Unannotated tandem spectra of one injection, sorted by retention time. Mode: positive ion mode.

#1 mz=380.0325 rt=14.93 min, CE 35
m/z: 311.928
Height: 100

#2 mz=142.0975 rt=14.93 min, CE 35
m/z: 97.982; 124.154; 114.114; 100.026; 125.113; 101.104; 128.057; 84.112
Height: 100; 47; 26; 13; 11; 7; 4; 4

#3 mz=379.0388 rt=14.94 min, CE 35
m/z: 311.024; 310.124
Height: 100; 40

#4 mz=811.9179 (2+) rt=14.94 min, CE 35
m/z: 737.337; 680.577; 736.673; 738.007; 789.033; 723.250; 1165.698; 681.501; 1166.613; 631.047; 794.440; 666.910; 793.713; 1067.551; 1066.489; 666.218; 802.639; 1164.753; 1222.511; 728.539; 649.283; 1223.586; 1167.538; 486.298; 723.878
Height: 100; 72; 38; 31; 25; 18; 16; 13; 13; 12; 11; 11; 9; 9; 8; 7; 7; 6; 6; 6; 5; 5; 5; 5; 4

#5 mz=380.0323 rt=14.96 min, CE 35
m/z: 311.931
Height: 100

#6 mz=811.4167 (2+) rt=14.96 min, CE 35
m/z: 736.772; 680.220; 737.458; 788.440; 1165.533; 680.983; 666.182; 1164.630; 793.211; 722.707; 1166.615; 1222.490; 1066.453; 631.147; 649.185; 728.149; 802.140; 723.439; 793.875
Height: 100; 46; 37; 23; 16; 15; 14; 12; 10; 9; 9; 9; 9; 7; 6; 6; 5; 5; 4

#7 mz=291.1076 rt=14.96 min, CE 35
m/z: 129.043; 255.270; 273.241; 237.231; 272.263
Height: 100; 9; 8; 8; 7

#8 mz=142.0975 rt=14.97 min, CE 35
m/z: 98.039; 124.076; 114.126; 112.971; 119.148
Height: 100; 60; 19; 6; 4

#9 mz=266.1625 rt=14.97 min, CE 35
m/z: 123.070; 184.172; 165.050; 222.159; 237.959; 249.200
Height: 100; 50; 46; 8; 5; 5

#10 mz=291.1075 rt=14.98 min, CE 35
m/z: 129.063; 255.209; 237.171; 273.219; 272.207
Height: 100; 12; 12; 7; 4

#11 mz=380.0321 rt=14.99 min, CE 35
m/z: 311.960
Height: 100

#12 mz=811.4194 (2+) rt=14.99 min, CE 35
m/z: 736.705; 680.257; 737.448; 649.136; 788.526; 1165.594; 631.079; 680.986; 666.215; 722.752; 1066.472; 1164.654; 648.233; 1222.596; 793.230; 486.151; 630.101; 728.420; 487.159; 1065.390; 666.973; 1166.608; 723.566; 995.360; 794.007; 1223.648
Height: 100; 60; 42; 27; 27; 20; 20; 18; 14; 13; 11; 11; 9; 9; 7; 6; 6; 6; 6; 5; 5; 5; 5; 5; 5; 5

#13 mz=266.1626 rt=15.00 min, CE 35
m/z: 123.065; 184.143; 165.043; 175.831; 222.103; 238.017; 249.039; 248.028
Height: 100; 52; 38; 14; 8; 6; 6; 4

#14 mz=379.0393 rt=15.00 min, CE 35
m/z: 310.997; 309.995
Height: 100; 30

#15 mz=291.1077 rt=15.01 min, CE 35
m/z: 129.142; 255.168; 237.187; 273.115
Height: 100; 17; 8; 6

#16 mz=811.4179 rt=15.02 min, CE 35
m/z: 736.758; 680.228; 649.218; 737.499; 788.472; 631.178; 722.888; 680.977; 648.286; 666.167; 793.138; 487.173; 794.113; 630.316; 486.074; 723.656; 728.772
Height: 100; 50; 47; 38; 26; 23; 19; 15; 14; 13; 8; 6; 6; 6; 5; 5; 4

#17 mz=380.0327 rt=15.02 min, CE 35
m/z: 311.926
Height: 100

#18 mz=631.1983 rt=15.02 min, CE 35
m/z: 469.106; 307.060; 543.044
Height: 100; 30; 4

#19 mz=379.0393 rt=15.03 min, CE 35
m/z: 310.984; 310.000
Height: 100; 32

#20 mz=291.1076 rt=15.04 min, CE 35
m/z: 129.055; 255.180; 237.257; 273.190
Height: 100; 30; 24; 13

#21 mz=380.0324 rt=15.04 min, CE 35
m/z: 311.959
Height: 100

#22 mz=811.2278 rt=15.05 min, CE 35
m/z: 736.562; 680.133; 649.209; 737.427; 722.598; 666.019; 787.880; 788.491; 793.067; 648.095; 680.949; 801.684; 631.179; 727.693
Height: 100; 46; 19; 16; 15; 14; 11; 9; 8; 6; 6; 5; 4; 4

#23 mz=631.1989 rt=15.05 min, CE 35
m/z: 469.041; 307.133; 613.258; 615.472
Height: 100; 27; 5; 5

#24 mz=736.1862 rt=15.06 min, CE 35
m/z: 607.065; 560.078; 413.155; 661.131; 264.000; 718.149; 542.170; 393.128; 589.063; 431.105; 468.039; 297.166; 485.173; 339.122; 504.003; 322.072; 276.059; 572.046; 269.172; 515.129
Height: 100; 70; 58; 53; 50; 40; 39; 25; 22; 22; 21; 11; 9; 6; 6; 6; 5; 5; 5; 4

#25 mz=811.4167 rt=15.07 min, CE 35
m/z: 736.880; 680.506; 649.212; 722.924; 788.279; 679.876; 666.395; 793.501; 789.005; 631.061; 728.478; 648.282
Height: 100; 35; 22; 15; 15; 12; 12; 9; 6; 5; 4; 4

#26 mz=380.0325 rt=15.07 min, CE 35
m/z: 311.905
Height: 100

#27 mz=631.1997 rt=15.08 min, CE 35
m/z: 469.012; 307.051; 462.903; 288.949
Height: 100; 29; 6; 4

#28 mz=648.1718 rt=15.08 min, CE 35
m/z: 630.102; 486.060; 612.062; 501.098; 594.088; 576.072; 528.249; 467.984; 483.087; 264.115; 357.083; 393.169
Height: 100; 38; 32; 10; 8; 7; 7; 6; 5; 5; 4; 4

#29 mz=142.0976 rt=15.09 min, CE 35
m/z: 124.074; 98.000; 70.075; 114.142
Height: 100; 25; 15; 8

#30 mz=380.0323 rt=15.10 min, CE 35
m/z: 311.916
Height: 100

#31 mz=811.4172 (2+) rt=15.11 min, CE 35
m/z: 736.783; 680.201; 737.491; 788.310; 680.884; 1165.556; 793.548; 722.755; 1164.754; 666.189; 1222.547; 723.389; 788.986; 728.084; 649.094; 1066.588; 1166.433; 1065.732
Height: 100; 44; 31; 19; 17; 13; 12; 11; 10; 10; 9; 8; 8; 6; 6; 5; 5; 4

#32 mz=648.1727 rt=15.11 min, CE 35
m/z: 630.033; 486.080; 612.083; 501.117; 594.134; 528.139; 468.077; 483.075; 576.201
Height: 100; 35; 24; 9; 7; 5; 5; 5; 4

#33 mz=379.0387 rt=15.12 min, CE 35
m/z: 310.969; 309.978
Height: 100; 32

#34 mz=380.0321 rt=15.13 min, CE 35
m/z: 311.904
Height: 100

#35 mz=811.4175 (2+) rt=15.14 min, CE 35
m/z: 736.746; 680.273; 737.460; 788.343; 1165.517; 666.332; 681.120; 722.773; 1066.426; 1222.503; 789.057; 794.106; 1164.482; 723.547; 1166.611; 802.054; 793.371; 728.627; 667.016; 1065.348; 1223.516; 995.468
Height: 100; 52; 35; 22; 19; 15; 14; 12; 9; 9; 9; 8; 8; 7; 7; 6; 6; 5; 5; 4; 4; 4

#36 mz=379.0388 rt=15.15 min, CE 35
m/z: 310.952; 310.073
Height: 100; 38

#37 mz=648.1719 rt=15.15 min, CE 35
m/z: 630.053; 486.178; 612.122; 501.140; 594.055; 528.160; 468.005; 519.056
Height: 100; 37; 23; 12; 7; 5; 5; 4

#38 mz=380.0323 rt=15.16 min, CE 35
m/z: 311.910
Height: 100

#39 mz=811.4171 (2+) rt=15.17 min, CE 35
m/z: 736.756; 680.233; 737.582; 788.511; 680.895; 1165.561; 666.172; 722.804; 794.101; 1164.516; 1222.547; 1066.506; 666.945; 1166.610; 793.184; 723.498; 1065.696
Height: 100; 50; 34; 23; 21; 20; 12; 12; 11; 11; 8; 7; 7; 6; 5; 5; 4

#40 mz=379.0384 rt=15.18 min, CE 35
m/z: 311.005; 310.000
Height: 100; 30

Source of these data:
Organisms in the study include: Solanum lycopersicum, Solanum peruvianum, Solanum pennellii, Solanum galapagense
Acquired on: LTQ-FT (Thermo Fisher Scientific)
Run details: organism: Solanum peruvianum; tissue: fruit; cultivar: LA3858
Title: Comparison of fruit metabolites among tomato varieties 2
